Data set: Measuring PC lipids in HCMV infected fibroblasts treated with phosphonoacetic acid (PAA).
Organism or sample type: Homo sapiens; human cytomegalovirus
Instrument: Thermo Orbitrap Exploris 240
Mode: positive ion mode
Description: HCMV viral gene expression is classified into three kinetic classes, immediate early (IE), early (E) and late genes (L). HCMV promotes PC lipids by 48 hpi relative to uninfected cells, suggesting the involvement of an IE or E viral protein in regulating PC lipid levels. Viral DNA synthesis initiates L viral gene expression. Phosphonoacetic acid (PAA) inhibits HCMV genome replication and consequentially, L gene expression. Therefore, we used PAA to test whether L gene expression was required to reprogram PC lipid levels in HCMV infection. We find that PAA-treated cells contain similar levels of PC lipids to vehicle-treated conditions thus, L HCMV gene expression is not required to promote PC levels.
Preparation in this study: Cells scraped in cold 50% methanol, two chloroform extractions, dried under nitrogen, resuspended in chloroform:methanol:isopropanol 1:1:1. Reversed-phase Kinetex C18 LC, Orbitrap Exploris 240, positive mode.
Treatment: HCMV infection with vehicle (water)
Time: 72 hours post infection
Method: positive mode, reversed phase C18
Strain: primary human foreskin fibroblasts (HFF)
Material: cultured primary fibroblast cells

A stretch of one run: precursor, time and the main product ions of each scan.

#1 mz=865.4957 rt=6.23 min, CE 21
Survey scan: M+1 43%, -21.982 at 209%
463.2185 [1]
481.2305 [2]
509.2045 [2]
527.2150 [2]
865.4963 [100]

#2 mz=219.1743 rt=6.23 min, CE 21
56.9111 [1]
85.0869 [2]
95.0051 [2]
153.8592 [2]
167.0872 [2]
219.1742 [100]

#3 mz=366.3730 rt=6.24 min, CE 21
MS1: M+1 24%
284.2947 [9]
366.3728 [100]

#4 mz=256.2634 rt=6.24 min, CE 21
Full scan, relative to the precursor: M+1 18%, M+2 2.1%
194.0092 [3]
256.2632 [100]

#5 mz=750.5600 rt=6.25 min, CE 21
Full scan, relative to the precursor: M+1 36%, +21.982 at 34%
88.1121 [51]
184.0734 [100]
332.0352 [3]
370.3326 [3]
413.2664 [6]
585.7891 [3]
750.5634 [84]

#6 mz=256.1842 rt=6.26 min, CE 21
88.0756 [1]
194.0094 [8]
256.1841 [100]

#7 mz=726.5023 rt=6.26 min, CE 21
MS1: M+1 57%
102.1276 [100]
184.0734 [15]
203.0849 [10]
726.4999 [40]

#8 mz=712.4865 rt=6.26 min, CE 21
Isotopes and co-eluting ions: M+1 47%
88.1120 [100]
712.4885 [36]

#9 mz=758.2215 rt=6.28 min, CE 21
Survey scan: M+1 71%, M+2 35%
102.1278 [3]
149.0452 [12]
167.0554 [3]
184.0732 [25]
203.0853 [14]
221.0845 [10]
225.0428 [5]
239.0956 [4]
281.0512 [20]
299.0620 [34]
341.0186 [8]
355.0695 [14]
359.0286 [14]
415.0374 [18]
429.0886 [19]
503.1077 [9]
525.1732 [3]
758.2219 [100]

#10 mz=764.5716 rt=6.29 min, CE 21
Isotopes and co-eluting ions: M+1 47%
102.0699 [3]
102.1277 [100]
184.0733 [10]
349.1849 [4]
492.7540 [3]
764.5785 [41]

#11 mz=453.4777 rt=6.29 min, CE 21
60.0808 [100]
66.0415 [36]
88.1121 [37]
88.9073 [36]
139.9088 [33]
195.8566 [38]
220.1254 [31]

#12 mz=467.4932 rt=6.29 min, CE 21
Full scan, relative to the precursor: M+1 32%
57.9847 [38]
74.0966 [69]
102.1279 [100]
104.9777 [32]
126.0908 [31]
348.0690 [37]
366.3731 [41]
372.3313 [33]
372.3620 [38]
422.4305 [37]
445.7861 [34]

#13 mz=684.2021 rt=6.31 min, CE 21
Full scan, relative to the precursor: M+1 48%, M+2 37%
73.0467 [5]
75.9378 [3]
117.0953 [3]
184.0733 [7]
221.0845 [7]
225.0432 [4]
246.2794 [3]
281.0519 [5]
299.0616 [8]
341.0178 [8]
355.0703 [26]
359.0290 [19]
416.4883 [4]
429.0874 [32]
603.2089 [4]
684.2030 [100]

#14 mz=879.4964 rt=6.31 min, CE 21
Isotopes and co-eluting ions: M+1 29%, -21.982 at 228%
268.9803 [1]
286.9903 [28]
305.0007 [2]
435.1856 [1]
879.4967 [100]

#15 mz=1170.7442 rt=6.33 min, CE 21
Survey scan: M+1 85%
219.1743 [5]
237.1120 [49]
293.1748 [45]
394.7498 [3]
696.9873 [3]
770.8419 [3]
787.4795 [5]
819.4686 [11]
843.5477 [4]
873.3994 [4]
875.5286 [10]
929.4693 [6]
985.5283 [8]
1041.5957 [7]
1097.6570 [4]
1153.7200 [16]
1154.7135 [4]
1170.7433 [100]

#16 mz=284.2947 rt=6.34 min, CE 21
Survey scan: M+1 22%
284.0560 [1]
284.2946 [100]

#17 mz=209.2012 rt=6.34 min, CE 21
149.0233 [7]
167.0337 [1]
203.0854 [2]
209.2011 [100]

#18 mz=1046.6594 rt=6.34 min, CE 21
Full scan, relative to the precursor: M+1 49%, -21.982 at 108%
884.6063 [3]
1046.6594 [100]

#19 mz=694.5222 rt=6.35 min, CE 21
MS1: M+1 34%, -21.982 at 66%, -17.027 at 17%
184.0736 [1]
694.5226 [100]

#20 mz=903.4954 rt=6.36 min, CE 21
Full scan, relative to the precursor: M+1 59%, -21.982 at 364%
286.9901 [32]
305.0008 [2]
647.2561 [1]
903.4976 [100]

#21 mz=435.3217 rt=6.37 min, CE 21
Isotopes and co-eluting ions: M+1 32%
56.4696 [13]
68.1405 [15]
79.0180 [15]
82.7323 [13]
95.2619 [12]
104.2931 [13]
112.3035 [14]
112.5284 [12]
162.6048 [12]
173.6140 [13]
201.5038 [13]
203.0856 [100]
435.3268 [43]

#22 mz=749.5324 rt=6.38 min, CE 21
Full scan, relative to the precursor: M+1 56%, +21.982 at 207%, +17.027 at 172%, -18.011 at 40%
81.9029 [4]
86.8847 [4]
88.1122 [8]
139.9079 [4]
184.0733 [49]
185.0771 [4]
313.2737 [100]
339.2892 [99]
344.3771 [4]
452.6826 [5]
491.1270 [5]
577.5193 [6]

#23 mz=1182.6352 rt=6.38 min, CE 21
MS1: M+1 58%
1046.6599 [100]
1047.6587 [7]
1182.6302 [22]

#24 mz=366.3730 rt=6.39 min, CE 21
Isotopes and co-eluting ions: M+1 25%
284.2948 [9]
366.3729 [100]

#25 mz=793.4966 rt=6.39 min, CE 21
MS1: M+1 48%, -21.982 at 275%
184.0733 [1]
272.0470 [1]
437.2038 [1]
445.1102 [1]
455.2138 [2]
463.2191 [2]
481.2295 [2]
549.4835 [1]
579.6136 [1]
609.5332 [1]
793.4955 [100]

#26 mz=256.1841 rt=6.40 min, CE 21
194.0092 [8]
256.1841 [100]

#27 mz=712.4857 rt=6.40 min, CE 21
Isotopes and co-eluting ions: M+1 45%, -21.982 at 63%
88.1120 [100]
146.9814 [4]
184.0737 [3]
529.4248 [4]
712.4863 [65]

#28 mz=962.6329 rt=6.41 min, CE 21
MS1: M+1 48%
102.1275 [2]
219.1746 [9]
259.1689 [3]
415.1758 [2]
443.1695 [54]
444.1713 [2]
499.2326 [9]
555.2944 [13]
563.2272 [8]
591.2208 [16]
609.2322 [44]
610.2363 [2]
611.3569 [4]
647.2816 [2]
665.2953 [5]
667.4192 [2]
703.3481 [3]
962.6345 [100]

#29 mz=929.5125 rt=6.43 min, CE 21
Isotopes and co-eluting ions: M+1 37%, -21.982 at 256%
286.9902 [32]
305.0009 [1]
647.2567 [1]
793.4960 [2]
929.5123 [100]

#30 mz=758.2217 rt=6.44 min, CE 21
149.0448 [6]
184.0732 [16]
207.9983 [9]
221.0847 [6]
225.0426 [7]
239.0950 [7]
281.0505 [12]
299.0619 [28]
339.2894 [53]
340.2925 [15]
341.0182 [8]
355.0698 [11]
359.0294 [12]
415.0371 [9]
429.0882 [10]
503.1073 [12]
700.4915 [7]
758.2217 [100]

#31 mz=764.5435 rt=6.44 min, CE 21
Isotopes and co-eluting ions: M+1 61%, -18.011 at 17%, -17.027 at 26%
102.1277 [100]
184.0732 [15]
514.8624 [4]
575.5026 [19]

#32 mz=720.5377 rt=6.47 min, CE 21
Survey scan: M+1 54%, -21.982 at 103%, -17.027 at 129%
184.0731 [4]
720.5376 [100]

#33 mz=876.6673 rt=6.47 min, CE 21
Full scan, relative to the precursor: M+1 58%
102.1277 [100]
203.0853 [8]
339.2892 [41]
819.5123 [12]
876.6693 [98]

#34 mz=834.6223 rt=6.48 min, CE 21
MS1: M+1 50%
184.0736 [6]
283.0190 [17]
299.0619 [3]
339.2894 [100]
340.2924 [4]
355.0704 [8]
356.0706 [4]
357.0667 [3]
552.5076 [5]
698.5298 [5]
747.4915 [5]
834.6218 [90]

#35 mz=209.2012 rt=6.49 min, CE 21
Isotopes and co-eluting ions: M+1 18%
127.1227 [1]
149.0233 [6]
167.0340 [1]
209.2011 [100]

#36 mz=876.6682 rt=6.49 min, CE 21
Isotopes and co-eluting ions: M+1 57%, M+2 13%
102.1277 [100]
103.1312 [14]
138.0253 [3]
150.9656 [3]
211.8231 [4]
223.0625 [3]
323.1420 [4]
339.2895 [25]
340.2928 [15]
542.7561 [4]
601.5184 [10]
673.9439 [4]
723.5401 [5]
819.5128 [52]
820.5179 [7]

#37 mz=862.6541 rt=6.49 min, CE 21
252.2680 [7]
256.2630 [4]
264.2685 [100]
282.2791 [13]
339.2890 [27]
490.4983 [7]
502.4969 [23]
520.5084 [96]
521.5125 [3]
538.5183 [21]
601.5214 [4]
602.5214 [21]
682.5617 [4]
844.6133 [68]
845.6262 [4]

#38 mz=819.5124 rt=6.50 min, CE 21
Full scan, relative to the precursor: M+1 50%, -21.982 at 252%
93.1175 [22]
146.9814 [28]
184.0731 [45]
192.1480 [23]
267.8044 [23]
429.2371 [28]
441.8508 [21]
463.2188 [95]
464.2225 [85]
481.2295 [99]
482.2368 [100]
483.2451 [32]
517.4232 [27]
564.0972 [23]
641.4136 [22]
700.4883 [59]
819.5090 [98]

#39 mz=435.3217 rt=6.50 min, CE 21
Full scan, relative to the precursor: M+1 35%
114.1111 [100]
275.1876 [90]
298.2890 [96]
322.8943 [96]

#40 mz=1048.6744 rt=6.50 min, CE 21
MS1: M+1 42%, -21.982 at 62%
886.6222 [3]
1048.6748 [100]

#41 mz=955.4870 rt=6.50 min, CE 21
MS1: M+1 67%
286.9901 [15]
819.5117 [100]
820.5151 [6]
835.4839 [4]

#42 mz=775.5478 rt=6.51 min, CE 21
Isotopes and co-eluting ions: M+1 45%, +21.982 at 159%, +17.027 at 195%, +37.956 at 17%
160.0350 [8]
184.0732 [100]
185.0763 [11]
339.2886 [47]
340.2923 [55]
341.2972 [29]
367.2385 [8]
386.7863 [8]
463.0479 [9]
575.7202 [8]
691.4314 [19]

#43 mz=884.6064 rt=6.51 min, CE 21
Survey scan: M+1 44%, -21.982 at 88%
283.0190 [1]
884.6068 [100]

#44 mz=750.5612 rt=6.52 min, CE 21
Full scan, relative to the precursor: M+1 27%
86.0966 [5]
88.1120 [100]
146.9819 [15]
151.0045 [4]
184.0733 [96]
222.8114 [5]
241.1246 [4]
313.2760 [6]
340.2928 [5]
380.2871 [4]
496.3407 [13]
545.4603 [5]
567.4367 [20]
656.3452 [5]
691.4302 [20]

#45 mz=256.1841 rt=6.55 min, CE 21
88.0757 [1]
194.0092 [7]
256.1842 [100]

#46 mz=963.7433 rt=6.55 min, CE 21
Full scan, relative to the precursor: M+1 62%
101.9094 [18]
102.1278 [65]
249.1257 [18]
264.2694 [87]
286.9889 [21]
371.2645 [18]
502.4987 [26]
520.5064 [100]
839.2499 [18]
844.6140 [61]
862.6217 [99]
905.5115 [42]
906.5231 [21]

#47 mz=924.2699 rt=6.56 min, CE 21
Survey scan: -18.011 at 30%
102.1278 [21]
186.8646 [14]
223.0640 [25]
281.0502 [15]
299.0615 [18]
341.0174 [15]
355.0706 [100]
356.0696 [65]
359.0280 [33]
360.0284 [21]
371.1027 [32]
372.1004 [24]
429.0876 [33]
430.0896 [24]
445.1199 [24]
577.5178 [41]
699.7010 [14]
890.2320 [25]

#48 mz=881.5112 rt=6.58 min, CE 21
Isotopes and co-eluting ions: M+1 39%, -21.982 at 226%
286.9902 [29]
305.0010 [1]
881.5127 [100]

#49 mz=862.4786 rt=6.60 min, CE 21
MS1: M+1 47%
146.9819 [20]
264.2692 [12]
283.0192 [8]
339.2870 [3]
520.5078 [10]
521.4573 [9]
543.4377 [30]
601.5142 [6]
602.5225 [24]
667.4303 [39]
726.5037 [100]
727.5083 [7]
844.6176 [9]
862.4731 [100]

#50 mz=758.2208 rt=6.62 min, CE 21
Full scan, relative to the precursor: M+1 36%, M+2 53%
184.0735 [20]
207.9980 [9]
221.0849 [7]
225.0430 [7]
281.0510 [10]
299.0614 [30]
339.2896 [36]
340.2928 [12]
341.0175 [9]
355.0695 [13]
359.0281 [17]
415.0354 [13]
429.0889 [13]
503.1079 [11]
617.4532 [7]
739.5254 [17]
740.5292 [12]
758.2212 [100]

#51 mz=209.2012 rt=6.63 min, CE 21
149.0231 [6]
167.0338 [1]
203.0851 [2]
209.2010 [100]

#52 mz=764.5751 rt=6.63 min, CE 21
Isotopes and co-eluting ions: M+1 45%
102.1277 [100]
108.9062 [3]
111.1345 [3]
166.1989 [3]
184.0733 [57]
274.3398 [3]
623.4953 [7]
764.5845 [84]

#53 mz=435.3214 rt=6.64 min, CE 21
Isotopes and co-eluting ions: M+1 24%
130.0042 [48]
202.0898 [77]
210.9499 [67]
347.9496 [54]
394.9317 [48]
435.3245 [100]

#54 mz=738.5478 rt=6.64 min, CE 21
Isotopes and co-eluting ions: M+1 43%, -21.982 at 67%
184.0735 [2]
203.0851 [1]
555.4391 [1]
738.5491 [100]

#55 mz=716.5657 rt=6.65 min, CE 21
184.0732 [100]
264.2687 [8]
518.4929 [7]
536.5034 [6]
698.5562 [11]

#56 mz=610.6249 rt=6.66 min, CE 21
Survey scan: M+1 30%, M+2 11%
74.0964 [44]
221.0844 [3]
239.0947 [4]
281.2951 [26]
282.2789 [22]
283.2630 [15]
299.0620 [4]
299.3056 [28]
355.0703 [28]
356.0709 [7]
537.5351 [100]
538.5411 [4]
610.6257 [35]

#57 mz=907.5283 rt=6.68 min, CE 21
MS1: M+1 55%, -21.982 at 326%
268.9801 [1]
286.9902 [30]
305.0014 [1]
463.2190 [1]
603.2881 [1]
625.2742 [1]
907.5279 [100]

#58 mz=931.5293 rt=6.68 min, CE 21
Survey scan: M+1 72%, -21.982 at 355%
286.9903 [32]
305.0015 [1]
487.2193 [1]
649.2741 [1]
931.5284 [100]

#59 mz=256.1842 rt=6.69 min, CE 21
194.0092 [8]
256.1841 [100]

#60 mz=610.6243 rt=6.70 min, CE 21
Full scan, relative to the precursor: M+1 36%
74.0965 [53]
165.1032 [4]
216.2721 [5]
221.0852 [7]
281.2954 [17]
282.2795 [16]
282.2988 [13]
283.2639 [8]
283.2823 [15]
299.3050 [21]
300.3092 [18]
355.0705 [17]
356.0720 [21]
372.3535 [5]
537.5355 [17]
538.5387 [100]
539.5408 [5]

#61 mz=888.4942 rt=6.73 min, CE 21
146.9817 [7]
269.2265 [4]
283.0194 [4]
341.3049 [16]
342.3083 [11]
547.4722 [3]
569.4538 [14]
627.5340 [27]
628.5375 [100]
693.4471 [15]
752.5198 [38]

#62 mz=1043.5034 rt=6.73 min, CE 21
140.9185 [4]
158.1965 [4]
191.8034 [4]
203.0863 [22]
221.9003 [4]
256.2087 [4]
271.2150 [4]
286.9900 [33]
907.5279 [100]
908.5327 [6]
1043.5082 [89]

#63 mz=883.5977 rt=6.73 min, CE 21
102.1277 [86]
109.9850 [60]
283.0180 [93]
330.1197 [66]
372.3131 [55]
390.0606 [88]
606.5419 [100]
625.5167 [68]

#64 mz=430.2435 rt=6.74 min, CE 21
50.9438 [5]
53.0434 [7]
60.0808 [10]
84.9964 [6]
98.9368 [6]
132.0114 [7]
154.0818 [7]
158.9639 [9]
360.0288 [17]
430.2424 [100]

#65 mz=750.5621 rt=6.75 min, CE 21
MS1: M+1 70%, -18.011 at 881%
88.1121 [56]
146.9821 [5]
184.0733 [89]
567.4400 [11]
577.5192 [3]
578.5198 [14]
691.4281 [8]
750.5671 [100]

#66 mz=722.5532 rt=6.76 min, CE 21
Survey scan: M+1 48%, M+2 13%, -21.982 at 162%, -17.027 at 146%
184.0733 [1]
722.5530 [100]

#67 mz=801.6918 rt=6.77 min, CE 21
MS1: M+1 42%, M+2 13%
102.1277 [36]
184.0732 [31]
252.2688 [6]
264.2686 [100]
282.2794 [6]
339.2895 [6]
490.4996 [5]
502.4971 [20]
504.5135 [5]
520.5083 [63]
521.5130 [5]
536.2670 [5]
538.5191 [8]
619.4681 [6]
682.5611 [94]
700.5720 [87]
743.4634 [6]
801.6934 [9]

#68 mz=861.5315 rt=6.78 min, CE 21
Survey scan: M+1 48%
542.4903 [39]
666.4825 [76]
725.5564 [100]
726.5623 [4]
861.5314 [76]

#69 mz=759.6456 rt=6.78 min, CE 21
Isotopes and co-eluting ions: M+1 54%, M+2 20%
184.0731 [100]
239.0952 [11]
264.2686 [80]
281.0517 [16]
299.0617 [31]
300.0623 [15]
339.2895 [12]
341.3051 [13]
355.0684 [19]
359.0288 [13]
415.0372 [13]
430.0884 [11]
502.4978 [20]
520.5089 [55]
575.5022 [30]
619.4703 [11]
682.5613 [96]
700.5715 [69]

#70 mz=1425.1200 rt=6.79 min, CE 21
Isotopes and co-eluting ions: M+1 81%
542.4905 [24]
666.4830 [44]
667.4863 [4]
723.5580 [4]
724.5609 [3]
725.5566 [100]
726.5612 [9]
1425.1219 [15]

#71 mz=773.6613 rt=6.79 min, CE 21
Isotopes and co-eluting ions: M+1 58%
86.0966 [7]
184.0734 [47]
191.7766 [6]
264.2685 [100]
279.9169 [5]
282.2803 [7]
481.0217 [6]
502.4979 [25]
520.5081 [61]
538.5182 [11]
542.4860 [8]
589.5181 [16]
625.0140 [7]
666.4821 [9]
682.5609 [92]
700.5708 [78]
725.5558 [13]

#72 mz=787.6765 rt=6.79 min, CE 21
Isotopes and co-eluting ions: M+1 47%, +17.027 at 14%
88.1120 [84]
184.0733 [79]
185.0765 [7]
264.2683 [80]
444.2186 [30]
502.4971 [18]
503.2906 [11]
520.5079 [63]
538.5212 [7]
602.5221 [64]
603.5350 [51]
652.4376 [8]
682.4476 [15]
682.5616 [100]
700.5710 [82]
701.5756 [9]
728.4564 [7]
787.6860 [11]

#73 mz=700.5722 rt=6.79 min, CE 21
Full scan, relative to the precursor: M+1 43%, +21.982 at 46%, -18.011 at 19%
184.0732 [100]

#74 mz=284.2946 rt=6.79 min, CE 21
284.0558 [1]
284.2946 [100]
